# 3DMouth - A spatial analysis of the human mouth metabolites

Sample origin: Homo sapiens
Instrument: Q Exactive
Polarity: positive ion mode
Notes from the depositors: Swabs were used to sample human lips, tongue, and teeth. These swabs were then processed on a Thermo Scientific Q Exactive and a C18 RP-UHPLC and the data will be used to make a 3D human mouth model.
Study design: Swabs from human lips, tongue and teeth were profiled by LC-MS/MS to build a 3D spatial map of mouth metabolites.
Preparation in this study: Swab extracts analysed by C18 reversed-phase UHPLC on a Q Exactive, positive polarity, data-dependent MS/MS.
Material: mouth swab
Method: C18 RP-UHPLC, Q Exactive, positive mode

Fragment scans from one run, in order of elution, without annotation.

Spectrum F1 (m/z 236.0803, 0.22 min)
87.045  3
155.070  21
163.028  9
169.933  12
173.083  8
181.041  4
183.912  22
185.930  5
193.099  3
201.923  27
203.938  22
213.922  100
214.086  7
214.927  9
219.933  12
231.933  17
236.080  22

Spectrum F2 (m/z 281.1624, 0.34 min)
114.092  46
115.095  3
158.117  14
219.076  4
245.186  100
246.189  13

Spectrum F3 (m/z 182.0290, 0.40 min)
90.948  5
113.964  55
116.966  16
130.982  19
131.974  29
141.958  10
144.997  14
156.997  8
158.017  4
159.013  100
159.969  14
160.013  11
161.009  4

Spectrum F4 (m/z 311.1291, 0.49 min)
87.045  3
89.061  1
103.076  2
114.962  2
120.104  1
205.040  43
207.038  15
208.063  1
311.129  100

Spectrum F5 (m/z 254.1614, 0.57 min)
84.961  4
89.060  12
103.077  6
107.071  8
133.087  3
149.071  64
150.076  4
175.053  5
178.100  3
191.084  5
192.077  100
193.082  12
193.100  23
208.111  4
209.106  58
210.106  7
213.923  12

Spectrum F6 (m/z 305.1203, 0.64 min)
100.077  3
145.970  2
155.072  8
173.083  3
197.895  2
202.145  3
217.110  3
253.884  11
261.031  4
263.911  2
286.903  2
299.297  2
305.121  100

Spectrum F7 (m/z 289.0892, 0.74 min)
90.978  9
91.001  6
114.092  52
132.106  7
148.101  6
158.117  100
159.124  7
237.911  12
238.916  8

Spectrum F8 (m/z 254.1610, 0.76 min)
149.071  7
192.077  100
193.080  12
209.103  58
210.106  8

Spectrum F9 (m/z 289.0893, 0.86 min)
84.961  9
114.092  58
116.928  7
140.070  11
158.120  100
187.059  18
233.274  8
237.911  11
265.902  8
266.913  9
267.889  9
271.031  10

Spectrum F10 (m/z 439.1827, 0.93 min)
231.085  100
232.091  18

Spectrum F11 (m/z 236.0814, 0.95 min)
88.076  100
89.080  5
149.071  33
150.075  4
155.070  4
183.912  4
201.923  5
203.938  3
213.922  17
231.933  3
236.081  3

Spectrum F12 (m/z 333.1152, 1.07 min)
96.854  5
140.068  74
141.073  5
231.087  4
258.806  5
263.822  5
333.115  100

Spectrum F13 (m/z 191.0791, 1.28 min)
80.946  5
83.050  5
101.060  13
105.963  15
107.960  9
111.044  14
116.966  44
129.055  12
133.066  14
139.982  70
140.984  7
149.071  30
154.971  7
155.070  12
163.028  8
167.977  100
168.980  11
169.976  6
173.081  26
174.086  5
175.053  10
175.086  8

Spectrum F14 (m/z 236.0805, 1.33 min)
88.077  7
101.061  6
111.045  6
129.056  3
149.073  8
155.070  30
163.030  10
169.932  14
173.083  10
183.915  17
185.930  5
193.100  7
201.923  28
203.938  21
213.922  100
214.088  6
214.926  8
217.111  8
219.934  11
231.937  14
236.084  25

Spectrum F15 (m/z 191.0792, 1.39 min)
80.946  4
83.050  5
101.061  14
105.963  17
107.961  8
111.044  13
116.966  45
121.078  6
129.056  11
133.066  13
139.982  67
140.984  6
149.071  39
154.971  5
155.070  10
163.030  6
167.977  100
168.980  11
169.976  8
173.081  28
175.089  4
191.081  15

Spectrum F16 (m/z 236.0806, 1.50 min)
111.046  9
155.070  34
163.030  10
169.935  14
173.081  15
177.056  6
178.061  21
183.912  23
185.931  7
193.006  21
193.099  7
201.922  25
203.938  21
209.004  7
213.922  100
214.089  7
214.927  9
217.110  6
219.936  10
221.067  13
231.934  18
236.084  36

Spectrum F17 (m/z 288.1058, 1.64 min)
84.961  4
90.978  3
100.077  3
114.013  2
114.093  12
139.088  3
149.072  2
155.072  3
158.118  36
174.098  2
200.046  9
226.895  6
237.911  8
240.183  2
265.905  3
288.105  100

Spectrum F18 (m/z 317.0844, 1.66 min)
81.070  7
84.081  5
102.092  100
103.095  12
115.039  5
123.092  6
123.117  21
124.121  4
128.107  4
245.063  7
317.084  30

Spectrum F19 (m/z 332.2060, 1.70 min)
92.930  2
123.093  4
123.117  3
173.082  4
244.112  3
291.984  2
300.928  2
332.206  100

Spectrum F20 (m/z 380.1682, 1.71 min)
102.987  29
151.066  34
214.060  100

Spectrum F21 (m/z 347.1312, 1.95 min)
128.145  1
128.922  1
155.072  1
160.055  1
173.083  1
187.059  1
245.102  1
259.083  3
275.115  1
303.109  1
347.131  100

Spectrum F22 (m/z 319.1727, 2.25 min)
87.045  68
125.108  49
126.092  71
128.072  55
171.066  90
190.817  49
192.079  82
199.050  58
209.105  100
224.911  43
232.073  53
303.098  100

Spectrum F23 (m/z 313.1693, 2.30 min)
89.060  20
103.076  27
106.066  3
108.070  4
122.062  3
123.092  100
124.095  7
133.086  13
139.087  11
147.102  7
149.073  19
165.066  3
165.104  4
165.114  6
166.100  4
177.112  3
193.097  14
239.149  5
240.156  3
271.156  3
297.190  9

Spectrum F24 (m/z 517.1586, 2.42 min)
273.064  4
301.059  100
302.062  15
319.070  35
320.073  5

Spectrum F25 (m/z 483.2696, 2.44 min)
83.086  21
149.071  13
167.081  100
168.085  10
249.159  12

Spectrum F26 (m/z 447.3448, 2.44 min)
103.077  4
182.190  26
183.196  6
229.042  5
273.069  3
301.027  5
301.059  100
302.068  4
319.070  37

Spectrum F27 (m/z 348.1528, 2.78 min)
84.961  1
89.060  2
157.084  3
175.045  8
188.079  23
189.083  2
214.058  3
232.069  46
233.072  5
276.034  2
294.044  1
331.126  2
348.154  100

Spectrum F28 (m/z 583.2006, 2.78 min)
303.095  100
304.098  17

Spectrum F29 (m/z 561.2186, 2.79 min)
89.060  25
107.070  47
175.050  7
193.061  6
193.097  20
219.076  100
220.079  13
237.087  56
238.090  8
281.113  40
282.116  6

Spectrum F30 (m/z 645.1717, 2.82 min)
119.002  8
145.017  6
163.028  65
164.031  3
181.038  17
191.022  94
192.026  6
209.033  19
365.065  100
366.068  19
383.076  18
384.078  4

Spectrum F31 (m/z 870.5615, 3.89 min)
87.045  4
89.060  15
103.076  100
104.080  4
117.091  6
133.088  10
147.101  41
148.105  4
177.112  3
219.076  12

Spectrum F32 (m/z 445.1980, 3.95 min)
89.060  5
103.076  9
106.065  5
108.068  6
123.092  100
124.095  8
133.086  3
149.071  35
150.074  3
271.155  8
297.134  9
323.113  6
445.198  4

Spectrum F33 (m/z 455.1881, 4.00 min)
455.188  100

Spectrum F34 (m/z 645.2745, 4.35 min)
89.060  18
103.076  11
107.071  21
111.044  30
149.071  79
155.070  100
173.081  43
175.050  14
175.086  13
193.097  57
213.102  18
217.107  85
219.076  93
220.079  14
255.133  10
259.107  44
261.133  13
281.113  20
323.113  24
365.170  49
366.174  11
645.275  12

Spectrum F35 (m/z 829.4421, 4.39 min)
83.050  7
87.045  5
89.060  30
101.060  3
109.065  4
111.044  16
127.075  5
129.055  6
133.086  14
137.060  9
155.070  100
156.073  9
173.081  37
174.084  3
181.086  5
199.096  6
217.107  27
261.133  14
305.159  3
389.180  9
433.206  7
477.232  6

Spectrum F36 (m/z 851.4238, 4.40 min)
89.060  1
111.044  1
155.070  2
173.081  1
217.107  1
851.423  100

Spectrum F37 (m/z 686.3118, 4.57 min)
83.050  5
111.044  16
129.055  5
155.070  100
156.073  9
173.081  40
217.107  48
218.110  5
219.076  67
220.079  8
237.087  8
261.133  19
263.102  6
281.113  10
325.139  5
389.180  23
390.183  5
433.206  14
435.175  8
477.233  8
669.286  24
670.289  10

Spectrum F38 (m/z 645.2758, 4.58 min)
89.060  11
107.070  21
111.044  27
149.071  65
155.070  100
156.073  10
173.081  35
175.050  9
175.086  11
193.097  51
213.102  8
217.107  63
219.076  87
220.079  12
241.097  10
255.133  9
259.107  32
261.133  9
281.113  19
323.113  10
365.170  44
366.173  11

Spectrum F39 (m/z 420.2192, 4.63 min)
83.050  15
101.060  16
111.044  52
112.048  23
113.049  7
129.055  29
130.058  13
147.065  9
155.070  100
156.074  63
157.075  43
173.081  75
174.084  49
175.086  47
176.089  7
217.107  32
218.110  32
219.112  38
346.157  7
347.159  25
348.162  7
420.219  18

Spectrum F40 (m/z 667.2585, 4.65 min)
89.060  2
103.076  3
111.044  3
129.055  1
155.070  18
173.081  8
217.107  10
219.076  11
225.043  2
237.086  1
245.102  1
261.133  3
281.113  1
325.139  1
345.153  1
389.180  4
433.206  3
435.175  1
493.214  3
501.182  1
519.192  2
667.258  100

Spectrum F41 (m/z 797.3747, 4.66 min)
83.050  7
111.044  20
129.055  6
149.071  7
155.070  100
156.074  11
173.081  28
175.050  6
193.097  16
213.102  8
217.107  21
231.112  11
241.097  6
251.080  9
259.107  40
260.111  7
303.133  11
361.116  10
365.170  6
433.207  6
475.206  6
797.369  13

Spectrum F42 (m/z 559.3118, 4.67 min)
83.086  7
103.076  3
123.092  16
149.071  19
155.070  6
167.081  100
168.085  10
315.145  6
359.134  40
360.138  9
441.213  8

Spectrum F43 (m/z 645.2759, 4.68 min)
89.060  14
107.071  21
111.044  33
149.071  72
155.070  100
156.074  9
173.081  37
175.050  9
175.086  10
193.097  55
213.102  11
217.107  67
219.076  95
220.079  13
241.097  11
255.133  9
259.107  35
261.133  11
281.113  20
323.114  12
365.170  47
366.173  10

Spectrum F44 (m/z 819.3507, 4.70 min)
83.050  2
89.061  1
103.076  2
111.044  6
127.077  1
129.056  2
149.072  1
155.070  29
156.075  1
173.081  11
193.100  2
199.098  1
217.107  8
219.077  4
261.137  2
389.181  3
433.208  3
775.369  2
819.351  100

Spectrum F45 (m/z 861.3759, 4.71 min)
89.060  7
111.044  21
149.071  37
155.070  100
156.074  7
173.081  32
175.050  8
175.087  9
193.097  28
213.102  13
217.107  40
219.076  46
241.097  6
259.107  33
261.133  10
281.113  6
323.114  8
365.170  25
391.149  6
433.206  16
581.270  7
861.372  42

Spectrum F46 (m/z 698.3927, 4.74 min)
83.050  6
89.060  23
101.060  7
111.044  31
129.055  17
133.086  12
137.060  6
155.070  100
156.074  11
161.081  6
173.081  69
174.084  6
187.096  15
201.112  5
217.107  32
227.128  10
261.133  13
373.186  8
417.212  7
433.207  15
461.238  8
681.370  6

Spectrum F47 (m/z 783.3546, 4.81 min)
83.050  10
99.044  10
111.044  47
129.055  19
149.071  19
155.070  100
156.074  7
173.081  59
185.081  19
193.097  15
213.105  7
217.107  46
229.111  13
231.113  9
259.108  34
365.170  15
401.180  30
402.184  8
433.207  12
617.279  23
618.284  9
783.353  13

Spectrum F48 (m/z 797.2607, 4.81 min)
87.045  6
155.070  15
163.028  8
173.081  4
217.107  6
251.080  78
252.083  6
255.054  5
273.064  19
291.074  4
317.090  6
361.117  100
362.120  16
433.206  4
471.153  25
472.157  6
577.216  4

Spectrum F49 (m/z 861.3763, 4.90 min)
83.050  6
107.070  8
111.044  23
149.071  40
155.070  100
156.074  9
173.081  28
175.050  9
175.086  10
193.097  31
213.102  12
217.107  39
219.076  45
231.112  7
241.097  6
259.107  36
261.133  8
281.113  6
323.113  9
365.170  26
433.206  16
581.270  6

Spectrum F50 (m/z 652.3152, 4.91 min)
83.050  9
111.044  19
112.048  7
127.075  5
129.055  3
155.070  100
156.073  47
157.075  21
158.078  3
173.081  23
174.084  11
175.086  6
217.107  24
218.110  16
219.112  10
391.185  3
607.285  5
652.314  12

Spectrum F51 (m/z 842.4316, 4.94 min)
83.050  6
89.060  11
111.044  16
127.075  4
129.055  5
133.086  5
137.060  5
155.070  100
156.074  9
173.081  38
174.084  3
199.096  4
217.107  30
218.110  4
261.133  9
389.180  6
433.206  7
649.306  3
693.331  3
825.411  7
826.414  4

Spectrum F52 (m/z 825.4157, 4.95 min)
83.050  8
89.060  10
111.044  17
127.075  5
129.055  5
133.086  4
137.060  5
155.070  100
156.074  9
173.081  35
199.096  4
217.107  27
218.110  3
261.133  8
389.180  6
433.206  6

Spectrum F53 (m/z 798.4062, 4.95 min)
83.050  6
89.060  6
111.044  17
127.075  4
129.055  5
137.060  4
155.070  100
156.074  11
173.081  34
193.097  4
199.096  4
217.107  28
218.110  4
231.112  4
259.107  13
260.111  5
261.133  6
389.180  5
433.207  6
476.209  4
781.384  10
782.388  5

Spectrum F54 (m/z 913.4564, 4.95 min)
83.050  7
89.060  14
111.044  16
127.075  5
129.055  6
133.086  7
137.060  6
155.070  100
156.073  9
173.081  35
174.084  3
199.096  5
217.107  29
218.110  3
261.133  9
389.180  6
433.206  7

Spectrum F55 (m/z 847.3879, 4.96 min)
200.237  73
201.240  3
847.392  100

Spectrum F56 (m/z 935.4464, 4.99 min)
155.070  2
156.075  1
173.083  1
251.084  1
273.069  1
361.123  1
935.444  100

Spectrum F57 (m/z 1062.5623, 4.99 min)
83.050  7
87.044  3
89.060  19
109.065  4
111.044  17
127.075  5
129.055  5
133.086  10
137.060  9
155.070  100
156.073  8
173.081  36
181.086  5
199.096  7
217.107  27
261.133  11
389.180  6
433.206  6
477.232  3

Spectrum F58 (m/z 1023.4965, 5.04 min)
75.048  1
77.947  1
89.061  1
111.045  1
155.070  6
156.076  1
173.082  2
175.088  1
216.030  1
217.109  1
301.279  1
303.235  1
331.706  1
538.269  1
570.183  1
879.413  1
1023.497  100

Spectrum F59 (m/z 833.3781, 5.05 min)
83.050  10
101.060  7
111.044  45
123.081  4
127.075  4
129.055  17
147.065  5
155.070  100
156.074  9
173.081  40
174.084  3
175.075  5
199.096  3
217.107  32
218.110  4
229.107  12
389.180  6
433.206  9
833.377  27

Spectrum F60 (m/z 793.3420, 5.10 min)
89.060  9
107.071  11
111.044  16
123.092  48
149.071  100
150.075  10
155.070  62
173.081  25
175.086  9
193.097  33
213.105  9
215.118  14
217.107  42
219.076  41
233.128  13
241.097  9
255.134  16
259.107  37
297.134  22
323.113  17
365.170  35
513.234  11

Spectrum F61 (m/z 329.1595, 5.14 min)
83.050  8
98.984  5
111.044  8
113.060  41
127.075  7
129.055  4
129.091  4
155.070  100
156.074  10
223.090  4
251.080  4
273.064  3
285.132  4
329.159  17

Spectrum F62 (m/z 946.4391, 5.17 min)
83.050  6
107.070  4
111.044  17
129.055  5
155.070  100
156.073  8
173.081  31
199.096  4
217.107  40
218.110  4
219.076  45
220.079  5
261.133  9
263.102  4
281.113  7
325.139  4
389.180  6
433.206  18
434.210  4
435.174  5
649.306  8
929.411  5

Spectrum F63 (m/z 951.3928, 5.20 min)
149.073  1
155.070  2
219.079  1
759.357  1
777.366  1
907.400  2
908.422  1
951.393  100
